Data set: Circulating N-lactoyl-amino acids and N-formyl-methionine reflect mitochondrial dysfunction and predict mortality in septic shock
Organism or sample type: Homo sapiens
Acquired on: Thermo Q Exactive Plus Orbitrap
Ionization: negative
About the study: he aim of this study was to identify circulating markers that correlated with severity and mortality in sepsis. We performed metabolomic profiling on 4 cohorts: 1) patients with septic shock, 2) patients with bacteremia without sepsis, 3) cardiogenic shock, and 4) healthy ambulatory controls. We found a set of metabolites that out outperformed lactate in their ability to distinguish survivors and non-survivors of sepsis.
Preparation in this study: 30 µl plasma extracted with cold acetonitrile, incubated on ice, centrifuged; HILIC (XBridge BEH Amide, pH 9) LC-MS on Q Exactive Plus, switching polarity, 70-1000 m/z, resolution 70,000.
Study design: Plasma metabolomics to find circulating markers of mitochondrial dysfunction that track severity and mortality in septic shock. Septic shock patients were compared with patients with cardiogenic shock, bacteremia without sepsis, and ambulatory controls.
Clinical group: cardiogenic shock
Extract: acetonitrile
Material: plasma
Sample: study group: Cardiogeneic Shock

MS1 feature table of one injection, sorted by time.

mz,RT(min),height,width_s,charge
354.146,1.95,6.9e4,11,-
171.066,1.95,4.7e4,33,-
97.066,1.95,4.5e4,20,-
386.212,1.95,3.9e4,14,-
127.076,1.97,3.9e5,11,-
160.040,1.97,8.4e4,15,-
168.981,1.97,4.9e4,12,-
167.071,1.97,4.5e4,30,-
454.088,1.97,4.0e4,11,-
87.045,1.99,6.8e5,11,1
75.009,1.99,1.8e5,8,-
353.386,1.99,1.7e5,8,-
122.025,1.99,8.6e4,31,-
285.182,1.99,5.9e4,13,-
78.595,2.01,4.9e5,13,-
353.179,2.01,4.5e5,27,-
391.134,2.01,2.9e5,14,1
93.035,2.01,2.7e5,25,-
80.916,2.01,2.1e5,5,-
390.141,2.01,1.8e5,15,-
447.206,2.01,1.7e5,26,-
78.706,2.01,1.7e5,11,-
78.918,2.01,1.5e5,4,-
78.593,2.01,1.0e5,13,-
411.120,2.01,6.5e4,16,-
457.172,2.01,6.0e4,13,-
491.190,2.01,5.3e4,16,-
221.067,2.01,5.2e4,12,-
145.041,2.01,4.5e4,28,-
871.690,2.01,4.1e4,8,-
252.070,2.01,3.9e4,20,-
645.334,2.01,3.9e4,16,-
429.234,2.03,4.5e5,16,1
473.260,2.03,4.5e5,18,-
561.312,2.03,2.5e5,20,1
119.035,2.03,2.2e5,26,-
385.208,2.03,2.1e5,15,-
115.045,2.03,1.2e5,8,-
453.086,2.03,1.1e5,17,-
168.999,2.03,6.9e4,12,-
271.094,2.03,6.7e4,11,-
588.324,2.03,4.6e4,16,-
112.999,2.03,4.2e4,21,-
116.072,2.03,3.8e4,18,-
341.181,2.03,3.7e4,9,-
517.286,2.04,3.9e5,20,1
392.289,2.04,2.5e5,25,1
352.936,2.04,2.0e5,14,-
115.043,2.04,1.9e5,14,-
147.045,2.04,1.8e5,20,-
605.339,2.04,1.6e5,20,1
115.044,2.04,1.5e5,16,-
242.176,2.04,1.4e5,21,-
125.036,2.04,1.2e5,18,-
119.050,2.04,9.3e4,20,-
115.081,2.04,8.4e4,11,-
351.145,2.04,8.3e4,27,-
134.047,2.04,7.7e4,18,-
693.391,2.04,6.9e4,24,-
195.100,2.04,6.4e4,18,-
250.109,2.04,6.3e4,28,-
163.051,2.04,6.2e4,13,-
544.298,2.04,6.0e4,18,-
456.245,2.04,4.7e4,14,-
115.047,2.04,4.3e4,9,-
689.360,2.04,4.2e4,16,-
215.092,2.04,3.7e4,6,-
142.917,2.06,3.8e5,5,-
885.550,2.06,1.2e5,9,-
220.767,2.06,8.3e4,19,-
167.851,2.06,7.3e4,16,-
469.208,2.06,6.3e4,14,-
432.784,2.06,5.2e4,8,-
481.073,2.06,4.9e4,21,-
354.381,2.06,4.7e4,13,-
434.292,2.06,4.4e4,28,-
136.991,2.06,3.9e4,24,-
151.040,2.08,7.5e5,22,1
85.004,2.08,6.8e5,5,-
179.035,2.08,3.9e5,20,1
127.040,2.08,2.5e5,11,-
352.941,2.08,2.1e5,27,-
451.307,2.08,1.3e5,26,1
474.263,2.08,1.2e5,18,-
190.051,2.08,6.5e4,24,-
159.105,2.08,4.1e4,15,-
140.919,2.10,4.8e5,6,-
113.061,2.10,2.0e5,5,1
75.009,2.10,1.9e5,5,-
80.918,2.10,1.5e5,5,-
353.197,2.10,1.2e5,36,-
649.366,2.10,1.1e5,21,1
716.318,2.10,8.8e4,22,1
519.224,2.10,5.9e4,18,-
186.077,2.10,5.6e4,29,-
353.082,2.10,5.4e4,12,-
353.229,2.10,4.9e4,21,-
448.209,2.10,4.7e4,22,-
220.098,2.10,4.5e4,21,-
159.029,2.10,4.2e4,27,-
142.087,2.10,3.9e4,20,-
156.998,2.10,3.8e4,18,-
433.111,2.12,1.9e5,13,-
354.182,2.12,1.1e5,32,-
117.019,2.12,1.1e5,15,-
114.986,2.12,7.5e4,16,-
317.099,2.12,7.5e4,13,-
433.384,2.12,7.1e4,15,-
108.274,2.12,5.9e4,15,-
733.386,2.12,4.6e4,18,-
601.308,2.12,3.9e4,18,-
80.941,2.12,3.8e4,9,-
72.993,2.14,5.1e5,8,-
224.763,2.14,1.3e5,18,-
169.850,2.14,1.1e5,16,-
337.004,2.14,7.3e4,11,-
305.187,2.14,6.0e4,19,-
353.061,2.14,5.8e4,16,-
301.683,2.14,5.2e4,12,-
167.035,2.14,5.1e4,15,-
422.953,2.14,5.1e4,15,-
160.843,2.14,4.7e4,6,-
104.026,2.14,4.3e4,51,-
370.136,2.14,4.2e4,11,-
142.917,2.16,6.2e5,11,-
140.919,2.16,5.8e5,7,-
115.004,2.16,4.5e5,13,-
182.825,2.16,3.1e5,12,-
455.069,2.16,2.3e5,16,1
180.827,2.16,2.2e5,11,-
433.118,2.16,2.1e5,15,-
222.765,2.16,2.0e5,18,-
184.823,2.16,1.6e5,12,-
179.844,2.16,1.3e5,15,-
198.114,2.16,8.0e4,31,-
435.045,2.16,6.8e4,12,3
486.121,2.16,6.3e4,24,-
198.799,2.16,5.4e4,7,-
473.040,2.16,5.2e4,12,-
339.002,2.16,5.2e4,12,-
182.840,2.16,5.0e4,11,-
777.413,2.16,4.1e4,21,-
160.991,2.16,3.7e4,8,-
435.116,2.18,1.7e5,14,-
574.252,2.18,1.3e5,13,1
257.078,2.18,7.2e4,11,-
176.850,2.18,6.3e4,14,-
108.773,2.18,5.9e4,15,-
714.318,2.18,5.9e4,21,-
300.200,2.18,5.6e4,15,-
248.768,2.18,3.7e4,12,-
73.030,2.20,6.7e5,8,-
457.067,2.20,2.7e5,15,1
127.040,2.20,2.6e5,30,-
160.106,2.20,2.5e5,39,-
211.073,2.20,1.9e5,13,-
181.842,2.20,1.1e5,13,-
74.025,2.20,8.9e4,31,-
199.134,2.20,8.0e4,19,-
435.125,2.20,7.2e4,12,-
303.681,2.20,6.0e4,15,-
353.255,2.20,5.9e4,18,-
343.086,2.20,5.8e4,18,-
737.418,2.20,5.5e4,22,-
171.848,2.20,5.1e4,14,-
295.808,2.20,4.6e4,54,-
199.098,2.20,4.1e4,6,-
151.051,2.22,3.4e5,13,-
451.079,2.22,1.8e5,12,-
218.046,2.22,1.0e5,23,-
353.203,2.22,8.9e4,13,-
579.250,2.22,4.8e4,40,-
177.124,2.22,4.6e4,25,-
471.043,2.22,3.8e4,11,-
72.993,2.24,4.7e5,9,-
454.172,2.24,4.6e5,18,1
100.004,2.24,3.2e5,19,-
449.082,2.24,2.2e5,12,-
353.190,2.24,2.2e5,34,-
435.054,2.24,1.8e5,16,-
438.093,2.24,1.2e5,15,-
353.087,2.24,1.0e5,20,-
510.253,2.24,9.3e4,20,-
424.950,2.24,5.7e4,15,-
225.113,2.24,4.4e4,20,-
781.443,2.24,4.1e4,9,-
113.061,2.26,3.8e5,12,-
602.347,2.26,3.8e5,27,1
111.020,2.26,3.3e5,12,-
715.315,2.26,2.4e5,21,-
135.045,2.26,2.4e5,18,1
449.255,2.26,2.2e5,20,-
167.083,2.26,1.9e5,19,-
480.309,2.26,1.6e5,24,-
113.036,2.26,1.3e5,17,-
477.174,2.26,1.1e5,14,-
561.331,2.26,1.0e5,14,1
101.028,2.26,1.0e5,16,-
200.129,2.26,9.8e4,27,-
468.159,2.26,9.4e4,26,-
177.122,2.26,7.9e4,34,-
565.362,2.26,7.1e4,12,-
673.990,2.26,6.7e4,20,-
289.623,2.26,5.8e4,20,-
874.507,2.26,5.7e4,24,-
432.795,2.26,5.6e4,12,-
146.090,2.26,5.2e4,20,-
345.155,2.26,5.1e4,39,-
465.704,2.26,5.0e4,21,-
656.272,2.26,4.9e4,32,-
255.620,2.26,4.6e4,12,-
876.524,2.26,4.5e4,13,-
171.020,2.26,4.4e4,47,-
157.062,2.26,4.3e4,32,-
132.075,2.28,4.0e5,6,-
582.378,2.28,3.7e5,27,1
353.381,2.28,3.3e5,12,1
124.040,2.28,2.2e5,18,-
88.292,2.28,2.2e5,34,-
91.056,2.28,2.2e5,17,-
584.174,2.28,2.0e5,24,1
563.347,2.28,1.0e5,22,-
106.044,2.28,9.7e4,13,-
552.331,2.28,8.7e4,19,-
585.331,2.28,6.3e4,19,-
112.052,2.28,4.8e4,12,-
525.282,2.28,4.7e4,21,-
415.144,2.28,4.5e4,27,-
580.362,2.30,5.8e5,24,1
435.163,2.30,2.9e5,30,1
729.310,2.30,2.1e5,11,1
578.247,2.30,1.3e5,27,-
174.044,2.30,9.5e4,37,-
313.078,2.30,4.6e4,37,-
455.192,2.30,4.3e4,11,-
77.015,2.30,4.2e4,24,-
131.121,2.30,3.9e4,6,-
526.315,2.30,3.9e4,18,-
578.346,2.32,5.9e5,24,1
78.595,2.32,5.7e5,8,-
145.087,2.32,4.1e5,24,-
98.025,2.32,2.9e5,5,-
500.279,2.32,2.3e5,23,1
78.706,2.32,1.9e5,6,-
353.375,2.32,1.7e5,22,-
848.493,2.32,1.7e5,18,1
453.086,2.32,1.3e5,13,1
354.146,2.32,8.6e4,6,-
451.138,2.32,7.1e4,33,-
140.986,2.32,7.0e4,14,-
457.171,2.32,5.7e4,12,-
521.251,2.32,5.3e4,12,-
872.493,2.32,4.6e4,17,-
78.818,2.32,4.3e4,7,-
537.331,2.34,3.4e5,24,1
113.061,2.34,3.1e5,7,-
438.177,2.34,2.3e5,33,1
723.323,2.34,2.2e5,12,1
437.143,2.34,2.1e5,14,-
183.027,2.34,1.5e5,17,-
78.593,2.34,1.2e5,8,-
239.079,2.34,1.2e5,12,-
375.143,2.34,8.4e4,19,-
540.331,2.34,7.4e4,29,-
370.136,2.34,6.7e4,6,-
226.062,2.34,5.7e4,12,-
253.615,2.34,5.2e4,17,-
131.076,2.34,4.7e4,12,-
530.302,2.34,4.5e4,11,-
233.155,2.34,4.2e4,12,-
335.151,2.34,4.1e4,12,-
132.075,2.36,4.7e5,16,-
467.155,2.36,3.1e5,42,-
524.278,2.36,1.6e5,20,-
268.127,2.36,1.4e5,33,-
596.357,2.36,9.2e4,11,1
199.109,2.36,8.3e4,12,-
179.071,2.36,6.5e4,21,-
558.234,2.36,5.9e4,13,-
139.051,2.36,5.1e4,19,-
481.313,2.36,4.4e4,21,-
225.038,2.36,4.2e4,13,-
593.246,2.36,3.8e4,9,-
125.047,2.36,3.7e4,6,-
478.294,2.38,1.6e5,25,-
556.326,2.38,1.3e5,16,1
122.025,2.38,7.3e4,17,-
223.061,2.38,5.6e4,5,-
241.075,2.38,5.4e4,9,-
102.010,2.38,3.9e4,13,-
178.815,2.38,3.9e4,11,-
181.054,2.40,8.0e4,10,-
411.120,2.40,7.2e4,15,-
105.038,2.40,5.3e4,28,-
130.066,2.42,7.9e5,21,-
438.137,2.42,8.7e4,9,-
160.040,2.42,6.9e4,19,-
148.077,2.42,6.2e4,21,-
136.892,2.46,9.1e4,15,-
116.972,2.46,5.1e4,17,-
226.049,2.46,4.4e4,7,-
135.895,2.46,3.8e4,11,-
134.895,2.48,3.4e5,12,-
263.044,2.48,8.7e4,8,-
275.055,2.48,4.8e4,9,-
96.970,2.50,1.9e5,5,-
169.123,2.50,1.7e5,26,-
194.046,2.50,1.2e5,15,-
534.251,2.50,1.0e5,13,-
249.063,2.50,9.8e4,15,-
98.967,2.50,6.9e4,4,-
165.019,2.50,5.3e4,27,-
133.076,2.50,4.7e4,18,-
476.278,2.52,1.8e5,26,1
255.160,2.52,1.4e5,19,-
181.018,2.52,1.2e5,9,-
337.120,2.52,8.3e4,10,-
187.007,2.52,7.7e4,17,-
427.179,2.52,7.2e4,12,-
173.046,2.52,5.4e4,16,-
162.056,2.52,4.4e4,20,-
90.019,2.55,8.5e5,5,-
469.226,2.55,7.3e5,9,1
165.042,2.55,5.9e5,9,-
192.067,2.55,4.5e5,12,1
145.051,2.55,4.2e5,11,-
175.985,2.55,2.8e5,8,-
256.629,2.55,2.7e5,8,2
175.098,2.55,2.6e5,9,-
85.066,2.55,2.4e5,15,-
227.067,2.55,1.7e5,9,-
343.023,2.55,1.4e5,16,-
181.010,2.55,1.0e5,14,-
147.066,2.55,8.8e4,10,-
224.056,2.55,7.7e4,5,-
195.066,2.55,7.5e4,12,-
258.044,2.55,6.9e4,6,-
297.153,2.55,6.8e4,10,-
163.043,2.55,6.7e4,9,-
134.973,2.55,6.6e4,14,-
190.051,2.55,6.2e4,12,-
143.083,2.55,5.9e4,6,-
175.051,2.55,5.9e4,26,-
291.172,2.55,5.8e4,14,-
297.171,2.55,5.8e4,29,-
156.001,2.55,5.7e4,38,-
128.072,2.55,5.5e4,10,-
118.927,2.55,4.8e4,15,-
227.093,2.55,4.7e4,10,-
139.040,2.55,4.4e4,20,-
328.162,2.57,6.3e5,9,2
287.612,2.57,6.3e5,10,2
75.009,2.57,6.2e5,15,-
254.623,2.57,6.2e5,10,2
295.112,2.57,5.5e5,11,2
295.028,2.57,5.3e5,14,1
213.086,2.57,5.2e5,9,2
319.140,2.57,4.2e5,11,1
193.035,2.57,3.9e5,12,-
229.081,2.57,3.8e5,10,-
154.947,2.57,3.1e5,11,-
172.098,2.57,3.1e5,12,-
183.103,2.57,2.5e5,11,-
99.007,2.57,2.3e5,16,-
185.118,2.57,2.1e5,11,-
173.957,2.57,2.1e5,11,-
175.025,2.57,2.0e5,14,-
311.169,2.57,2.0e5,12,-
285.207,2.57,2.0e5,12,-
117.929,2.57,2.0e5,15,-
181.087,2.57,1.8e5,11,-
176.984,2.57,1.7e5,12,-
452.278,2.57,1.6e5,19,1
232.979,2.57,1.4e5,10,-
341.124,2.57,1.3e5,11,-
174.955,2.57,1.3e5,11,-
179.038,2.57,1.3e5,27,-
232.925,2.57,1.3e5,9,-
203.129,2.57,1.0e5,17,-
235.118,2.57,1.0e5,7,-
413.182,2.57,9.9e4,12,-
179.035,2.57,9.5e4,14,-
336.160,2.57,9.3e4,10,-
253.615,2.57,9.2e4,6,-
287.087,2.57,9.2e4,9,-
343.140,2.57,8.7e4,20,-
195.114,2.57,8.7e4,12,-
227.129,2.57,8.4e4,14,-
184.000,2.57,7.2e4,10,-
269.140,2.57,7.2e4,16,-
229.145,2.57,7.2e4,14,-
144.067,2.57,6.6e4,14,-
467.211,2.57,6.6e4,10,-
201.077,2.57,6.5e4,15,-
405.119,2.57,6.2e4,9,-
329.000,2.57,5.8e4,11,-
207.103,2.57,5.6e4,15,-
528.047,2.57,5.4e4,8,-
230.013,2.57,5.3e4,10,-
269.249,2.57,5.2e4,6,-
